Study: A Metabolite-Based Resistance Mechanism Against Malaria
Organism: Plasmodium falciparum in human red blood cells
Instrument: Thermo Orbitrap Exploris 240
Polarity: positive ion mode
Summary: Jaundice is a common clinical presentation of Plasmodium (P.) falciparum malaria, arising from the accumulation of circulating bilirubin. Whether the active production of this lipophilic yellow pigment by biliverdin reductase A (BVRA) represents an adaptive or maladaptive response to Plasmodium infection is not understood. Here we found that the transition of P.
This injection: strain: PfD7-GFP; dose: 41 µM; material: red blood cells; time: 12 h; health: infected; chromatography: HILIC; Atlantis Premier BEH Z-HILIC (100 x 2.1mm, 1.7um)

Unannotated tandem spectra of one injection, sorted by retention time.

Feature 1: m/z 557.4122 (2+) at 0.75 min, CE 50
[622.237,400] / [604.577,394] / [570.261,430] / [364.952,419] / [307.575,484] / [223.832,378] / [133.086,1000]

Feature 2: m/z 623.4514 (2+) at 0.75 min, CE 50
[953.297,1000] / [571.788,911] / [387.236,738] / [371.287,883] / [308.636,730] / [265.514,792]

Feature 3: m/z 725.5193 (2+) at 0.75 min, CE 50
[612.048,1000] / [451.059,919]

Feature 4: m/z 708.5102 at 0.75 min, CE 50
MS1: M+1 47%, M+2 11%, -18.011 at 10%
[663.461,87] / [607.391,399] / [551.328,875] / [495.266,1000] / [439.203,659] / [430.939,64] / [383.140,679] / [327.078,1000] / [251.048,145] / [91.054,101]

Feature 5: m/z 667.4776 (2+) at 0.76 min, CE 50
[776.224,854] / [299.216,1000]

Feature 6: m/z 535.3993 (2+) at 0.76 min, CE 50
[1038.919,796] / [852.401,775] / [660.234,794] / [183.196,853] / [176.265,687] / [176.069,781] / [152.589,734] / [133.086,1000] / [128.479,872]

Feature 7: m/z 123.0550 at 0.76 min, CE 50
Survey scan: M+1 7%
[123.055,1000] / [80.049,186]

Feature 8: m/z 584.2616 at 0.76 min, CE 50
[540.321,93] / [367.374,87] / [299.139,1000] / [228.413,94] / [172.543,81] / [88.591,96] / [78.143,82] / [70.441,83]

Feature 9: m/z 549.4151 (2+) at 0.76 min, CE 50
[317.597,797] / [302.259,752] / [228.420,798] / [165.765,992] / [133.086,1000]

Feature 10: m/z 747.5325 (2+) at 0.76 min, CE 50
[1443.660,1000] / [1293.532,809] / [1092.638,754] / [1004.657,737] / [879.875,815] / [493.599,668]

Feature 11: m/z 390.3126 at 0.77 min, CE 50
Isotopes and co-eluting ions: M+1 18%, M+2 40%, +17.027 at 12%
[254.191,948] / [149.054,895] / [81.070,1000] / [70.949,864]

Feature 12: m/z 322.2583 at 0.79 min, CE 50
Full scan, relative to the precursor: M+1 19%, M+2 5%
[219.328,946] / [73.815,1000]

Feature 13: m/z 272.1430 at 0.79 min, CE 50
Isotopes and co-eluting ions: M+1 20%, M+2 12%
[272.143,1000] / [257.120,83] / [172.723,32] / [141.069,36] / [114.810,44] / [51.298,30]

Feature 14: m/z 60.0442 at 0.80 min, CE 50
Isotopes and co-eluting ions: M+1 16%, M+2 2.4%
[60.044,1000] / [43.018,355] / [42.034,11]

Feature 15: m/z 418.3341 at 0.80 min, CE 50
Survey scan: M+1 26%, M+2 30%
[95.085,682] / [83.085,1000] / [81.070,571] / [76.036,555] / [71.086,769] / [69.070,957] / [57.070,745] / [55.054,760] / [53.947,539]

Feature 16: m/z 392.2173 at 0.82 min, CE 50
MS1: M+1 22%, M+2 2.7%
[255.114,1000] / [198.781,702] / [189.485,659]

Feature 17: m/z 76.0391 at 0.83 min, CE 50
[76.039,1000] / [41.680,425]

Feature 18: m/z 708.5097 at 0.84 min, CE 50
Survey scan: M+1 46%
[607.388,390] / [551.328,766] / [495.265,851] / [439.203,593] / [383.140,687] / [327.077,1000]

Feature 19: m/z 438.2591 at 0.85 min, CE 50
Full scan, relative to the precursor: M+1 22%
[364.382,418] / [339.319,373] / [318.970,374] / [278.857,345] / [210.113,1000] / [101.140,360] / [57.019,369]

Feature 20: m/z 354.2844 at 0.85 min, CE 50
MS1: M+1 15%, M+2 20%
[178.889,453] / [159.939,357] / [81.070,388] / [59.049,1000]

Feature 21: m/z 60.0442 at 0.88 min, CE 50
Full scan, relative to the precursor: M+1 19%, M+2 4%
[60.044,1000] / [43.018,342] / [42.034,13]

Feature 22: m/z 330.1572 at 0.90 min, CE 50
[240.102,451] / [239.118,1000] / [237.105,322] / [69.465,317] / [68.607,323] / [63.413,296] / [63.339,279]

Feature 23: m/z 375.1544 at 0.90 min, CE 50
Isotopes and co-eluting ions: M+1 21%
[375.158,1000] / [299.398,411] / [118.943,393] / [77.862,432] / [71.456,380] / [59.061,392]

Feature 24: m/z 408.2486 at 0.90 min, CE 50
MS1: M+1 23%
[208.567,719] / [204.544,696] / [134.558,671] / [89.059,881] / [87.044,695] / [60.650,1000]

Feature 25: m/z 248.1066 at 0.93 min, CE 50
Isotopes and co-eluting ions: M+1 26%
[248.103,1000] / [117.623,67] / [115.054,170] / [92.677,76] / [85.794,86] / [67.915,72] / [67.141,78] / [62.555,73] / [50.369,65]

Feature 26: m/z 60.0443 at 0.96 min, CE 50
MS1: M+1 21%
[60.044,1000] / [43.018,353] / [42.034,17]

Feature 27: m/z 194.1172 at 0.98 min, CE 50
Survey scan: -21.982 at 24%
[194.117,498] / [135.044,1000] / [107.049,216] / [58.065,293]

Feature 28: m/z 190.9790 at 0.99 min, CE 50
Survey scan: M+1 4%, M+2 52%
[105.963,1000] / [89.396,824] / [86.569,776] / [75.641,674] / [46.727,800]

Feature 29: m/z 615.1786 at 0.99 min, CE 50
[615.178,1000] / [556.168,312] / [505.966,82] / [497.153,436] / [496.145,186] / [482.127,92] / [280.123,94]

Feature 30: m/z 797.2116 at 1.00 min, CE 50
[767.446,890] / [654.359,1000]

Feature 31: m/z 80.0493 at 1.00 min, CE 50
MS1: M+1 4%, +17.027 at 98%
[80.049,1000] / [62.298,41]

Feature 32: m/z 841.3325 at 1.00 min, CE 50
[807.419,521] / [767.445,1000] / [654.356,847] / [553.311,594] / [516.917,482]

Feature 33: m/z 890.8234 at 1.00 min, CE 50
[820.487,390] / [768.446,463] / [767.452,810] / [654.360,1000] / [467.182,359] / [433.267,347]

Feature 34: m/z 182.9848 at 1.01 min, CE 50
[151.059,1000] / [113.964,630] / [58.973,379] / [48.030,344]

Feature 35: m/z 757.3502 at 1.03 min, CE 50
[687.999,1000] / [480.709,929]

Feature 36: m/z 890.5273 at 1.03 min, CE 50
[806.404,612] / [708.389,696] / [654.351,1000]

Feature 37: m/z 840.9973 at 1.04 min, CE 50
[767.434,1000] / [654.359,879]

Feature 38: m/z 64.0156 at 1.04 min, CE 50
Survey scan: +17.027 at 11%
[60.478,889] / [55.397,875] / [54.049,872] / [52.382,983] / [50.381,917] / [49.139,1000] / [45.248,900] / [44.797,985] / [40.350,862] / [40.277,939]

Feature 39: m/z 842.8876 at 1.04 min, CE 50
[809.906,303] / [555.806,331] / [164.176,319] / [110.071,1000]

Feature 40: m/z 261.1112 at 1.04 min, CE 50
[253.283,1000] / [158.862,912] / [63.923,882]

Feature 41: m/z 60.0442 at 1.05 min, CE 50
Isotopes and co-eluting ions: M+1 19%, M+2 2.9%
[60.044,1000] / [43.018,345] / [42.034,18]

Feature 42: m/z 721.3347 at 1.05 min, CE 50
[645.567,869] / [393.627,1000]

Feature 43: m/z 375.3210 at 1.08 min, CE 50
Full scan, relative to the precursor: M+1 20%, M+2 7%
[136.959,847] / [72.986,1000] / [64.447,943] / [60.434,906]

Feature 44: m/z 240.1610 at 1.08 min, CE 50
[195.124,429] / [133.087,294] / [90.064,292] / [89.060,1000] / [68.977,190]

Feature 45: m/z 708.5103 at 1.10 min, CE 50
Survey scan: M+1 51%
[607.389,446] / [551.328,917] / [495.266,1000] / [439.203,583] / [383.139,694] / [327.079,903] / [251.048,151] / [237.272,162] / [103.076,148] / [96.932,152]

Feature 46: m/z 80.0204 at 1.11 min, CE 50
[80.021,956] / [65.001,751] / [64.997,517] / [63.998,1000] / [62.014,859] / [62.010,284]

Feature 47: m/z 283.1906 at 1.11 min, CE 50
[279.337,281] / [193.961,332] / [154.001,291] / [151.129,324] / [89.060,1000] / [56.065,324] / [52.913,317]

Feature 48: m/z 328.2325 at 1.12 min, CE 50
[243.768,943] / [103.904,988] / [53.285,1000]

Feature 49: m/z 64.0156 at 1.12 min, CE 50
[53.985,1000] / [52.422,910] / [50.799,954] / [42.403,987]

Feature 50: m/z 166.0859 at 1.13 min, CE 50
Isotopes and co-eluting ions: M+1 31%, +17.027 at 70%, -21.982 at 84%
[159.986,303] / [155.867,304] / [126.297,342] / [120.081,1000] / [85.329,355] / [72.800,351] / [50.737,330] / [48.376,367]

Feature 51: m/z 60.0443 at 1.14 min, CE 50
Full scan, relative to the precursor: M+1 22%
[60.044,1000] / [43.018,354] / [42.034,16]

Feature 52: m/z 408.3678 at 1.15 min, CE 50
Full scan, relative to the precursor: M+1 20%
[294.121,844] / [235.008,1000] / [202.838,798] / [176.847,823] / [175.977,730]

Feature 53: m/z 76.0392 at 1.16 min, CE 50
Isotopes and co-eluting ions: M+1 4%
[76.039,1000] / [50.027,498]

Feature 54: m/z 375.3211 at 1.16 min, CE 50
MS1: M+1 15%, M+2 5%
[191.323,925] / [161.665,884] / [136.478,990] / [130.226,892] / [119.186,1000] / [53.744,995]

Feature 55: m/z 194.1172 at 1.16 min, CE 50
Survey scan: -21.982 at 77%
[194.119,520] / [135.044,1000] / [107.049,243] / [58.065,226] / [51.917,191]

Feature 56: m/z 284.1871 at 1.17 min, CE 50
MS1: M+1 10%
[180.969,917] / [108.500,1000] / [82.875,965] / [73.832,930] / [53.095,968]

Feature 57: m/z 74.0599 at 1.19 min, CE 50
[74.060,110] / [46.065,1000]

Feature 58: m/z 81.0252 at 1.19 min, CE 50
[65.993,1000] / [64.986,43] / [64.014,96] / [63.006,475] / [42.034,123]

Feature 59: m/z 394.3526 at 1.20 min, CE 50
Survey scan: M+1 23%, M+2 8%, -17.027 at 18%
[394.348,858] / [195.157,785] / [152.993,833] / [90.910,1000]

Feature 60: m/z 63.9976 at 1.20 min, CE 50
[46.892,1000] / [41.743,953]

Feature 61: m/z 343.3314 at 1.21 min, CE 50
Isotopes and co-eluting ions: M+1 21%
[260.356,887] / [227.367,971] / [148.551,882] / [105.660,996] / [76.110,1000] / [70.919,884]

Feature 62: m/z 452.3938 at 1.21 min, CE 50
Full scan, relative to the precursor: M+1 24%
[316.958,531] / [167.080,448] / [111.922,459] / [89.060,1000] / [83.982,405] / [68.033,455]

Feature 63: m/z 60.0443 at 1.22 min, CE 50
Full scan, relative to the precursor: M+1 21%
[60.044,1000] / [43.018,353] / [42.034,17]

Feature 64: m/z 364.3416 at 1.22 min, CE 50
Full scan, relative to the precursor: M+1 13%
[361.564,1000] / [351.143,804] / [97.235,753] / [74.839,743] / [60.741,783]

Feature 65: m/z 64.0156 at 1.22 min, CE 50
[54.361,833] / [52.970,739] / [51.907,917] / [49.642,815] / [47.508,1000] / [46.155,845] / [45.125,732] / [41.794,737] / [40.120,774] / [40.048,785]

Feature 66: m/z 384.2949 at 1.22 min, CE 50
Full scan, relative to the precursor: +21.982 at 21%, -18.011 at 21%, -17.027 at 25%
[297.918,634] / [247.954,706] / [244.078,647] / [164.839,630] / [68.974,605] / [59.049,1000]

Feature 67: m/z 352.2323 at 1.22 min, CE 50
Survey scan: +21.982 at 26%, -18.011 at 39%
[344.789,991] / [184.869,935] / [146.056,901] / [106.674,921] / [96.849,953] / [78.198,918] / [76.831,1000] / [69.798,989] / [55.705,925]

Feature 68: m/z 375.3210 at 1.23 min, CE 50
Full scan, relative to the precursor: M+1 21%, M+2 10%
[283.893,961] / [258.851,856] / [122.955,1000] / [73.083,926]

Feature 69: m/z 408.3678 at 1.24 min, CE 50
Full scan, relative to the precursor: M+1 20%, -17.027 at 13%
[331.374,945] / [127.109,894] / [103.787,859] / [94.852,895] / [78.684,981] / [61.175,801] / [58.399,1000]

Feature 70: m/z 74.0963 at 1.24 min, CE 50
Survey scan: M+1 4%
[74.096,1000] / [46.065,108]

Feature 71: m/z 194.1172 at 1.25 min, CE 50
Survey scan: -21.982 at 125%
[194.118,562] / [135.044,1000] / [125.933,263] / [58.065,372]

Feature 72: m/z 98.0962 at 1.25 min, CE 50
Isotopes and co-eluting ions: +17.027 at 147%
[98.096,279] / [57.070,1000]

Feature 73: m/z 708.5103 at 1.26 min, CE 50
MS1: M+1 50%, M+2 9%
[663.453,83] / [607.393,348] / [551.328,681] / [495.266,1000] / [439.203,630] / [383.139,602] / [360.145,61] / [327.078,856] / [251.048,161] / [147.117,66]

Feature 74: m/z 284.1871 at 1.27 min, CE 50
[159.276,1000] / [65.555,952]

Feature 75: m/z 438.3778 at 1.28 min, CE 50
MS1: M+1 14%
[347.019,464] / [173.252,594] / [94.429,448] / [89.060,1000] / [72.475,582] / [57.580,461]

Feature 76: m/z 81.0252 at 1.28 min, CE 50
[65.993,1000] / [64.986,26] / [64.014,90] / [63.006,526] / [61.010,29] / [48.991,30] / [42.034,173]

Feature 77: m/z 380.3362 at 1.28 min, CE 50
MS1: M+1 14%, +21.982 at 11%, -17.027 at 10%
[162.164,910] / [132.168,1000] / [93.601,841] / [56.276,932]

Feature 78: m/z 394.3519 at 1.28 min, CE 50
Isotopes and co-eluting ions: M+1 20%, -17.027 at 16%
[185.525,988] / [142.450,891] / [133.726,974] / [122.806,1000] / [93.681,872] / [87.141,792] / [71.709,841] / [65.708,930] / [51.416,863] / [50.700,925]

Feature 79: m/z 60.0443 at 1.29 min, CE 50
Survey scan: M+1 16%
[60.044,1000] / [43.018,353] / [42.034,14]

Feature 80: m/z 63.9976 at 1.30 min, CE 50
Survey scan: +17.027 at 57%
[57.907,825] / [56.639,838] / [55.749,1000]

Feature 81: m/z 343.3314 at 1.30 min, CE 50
[291.158,928] / [232.323,1000] / [58.821,833] / [57.497,784]

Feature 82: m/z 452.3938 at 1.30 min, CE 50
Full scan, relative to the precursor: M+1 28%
[89.060,1000] / [67.283,989]

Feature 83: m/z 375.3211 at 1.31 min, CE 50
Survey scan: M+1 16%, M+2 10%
[240.468,1000] / [229.996,846] / [181.157,769] / [125.675,949] / [93.287,859] / [92.608,890] / [70.077,819] / [57.439,839] / [52.562,746] / [52.141,900]

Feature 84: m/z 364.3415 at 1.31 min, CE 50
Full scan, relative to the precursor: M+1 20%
[155.904,867] / [94.985,1000] / [71.940,906] / [62.939,946]

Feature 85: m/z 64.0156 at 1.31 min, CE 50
[55.980,963] / [54.434,901] / [46.104,1000]

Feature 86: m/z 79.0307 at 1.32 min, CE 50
[63.998,1000] / [62.990,43] / [62.018,115] / [61.011,500] / [46.995,33] / [42.034,160]

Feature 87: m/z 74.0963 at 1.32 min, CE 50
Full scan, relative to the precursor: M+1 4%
[74.096,1000] / [46.065,100]

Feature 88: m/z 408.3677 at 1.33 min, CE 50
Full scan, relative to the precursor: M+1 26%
[211.128,952] / [210.266,850] / [208.238,864] / [122.848,766] / [89.059,1000] / [69.961,717]

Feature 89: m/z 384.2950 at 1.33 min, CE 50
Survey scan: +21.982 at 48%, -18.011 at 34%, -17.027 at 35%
[277.154,902] / [245.816,1000] / [67.979,949] / [60.007,872]

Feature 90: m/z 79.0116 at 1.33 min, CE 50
[63.998,1000] / [62.990,37] / [62.018,122] / [61.011,522] / [42.034,178]

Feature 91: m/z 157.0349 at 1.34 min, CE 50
[119.364,897] / [67.333,878] / [63.904,1000] / [61.846,831] / [44.253,868] / [44.064,992] / [40.644,870]

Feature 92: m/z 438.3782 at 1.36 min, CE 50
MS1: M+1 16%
[307.216,372] / [293.989,434] / [198.028,375] / [133.086,385] / [89.060,1000] / [55.032,370]

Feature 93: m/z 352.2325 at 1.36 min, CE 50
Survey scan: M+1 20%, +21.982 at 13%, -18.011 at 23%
[156.553,924] / [145.161,1000] / [63.669,906] / [55.491,922]

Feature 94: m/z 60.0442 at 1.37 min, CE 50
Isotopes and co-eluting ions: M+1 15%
[60.044,1000] / [43.018,355] / [42.034,11]

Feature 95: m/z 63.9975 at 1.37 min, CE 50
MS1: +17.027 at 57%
[51.036,868] / [50.889,916] / [45.614,1000] / [41.126,972]

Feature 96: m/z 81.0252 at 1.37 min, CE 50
[65.993,1000] / [64.986,36] / [64.014,113] / [63.006,437] / [61.010,29] / [48.991,23] / [42.034,122]

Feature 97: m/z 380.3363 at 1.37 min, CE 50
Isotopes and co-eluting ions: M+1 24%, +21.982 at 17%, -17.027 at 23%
[375.404,913] / [269.959,985] / [151.426,1000] / [101.325,889] / [94.655,802] / [66.125,995] / [63.350,957] / [61.701,861]

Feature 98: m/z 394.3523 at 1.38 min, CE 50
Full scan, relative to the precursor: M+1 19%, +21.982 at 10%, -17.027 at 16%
[378.010,826] / [265.354,906] / [244.669,888] / [165.560,823] / [138.610,1000] / [121.112,930] / [80.293,808] / [69.288,808]

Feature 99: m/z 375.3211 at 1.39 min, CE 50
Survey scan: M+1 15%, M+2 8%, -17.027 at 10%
[166.760,821] / [130.605,1000] / [101.880,754]

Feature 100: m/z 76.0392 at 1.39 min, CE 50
[76.039,1000] / [62.044,677]
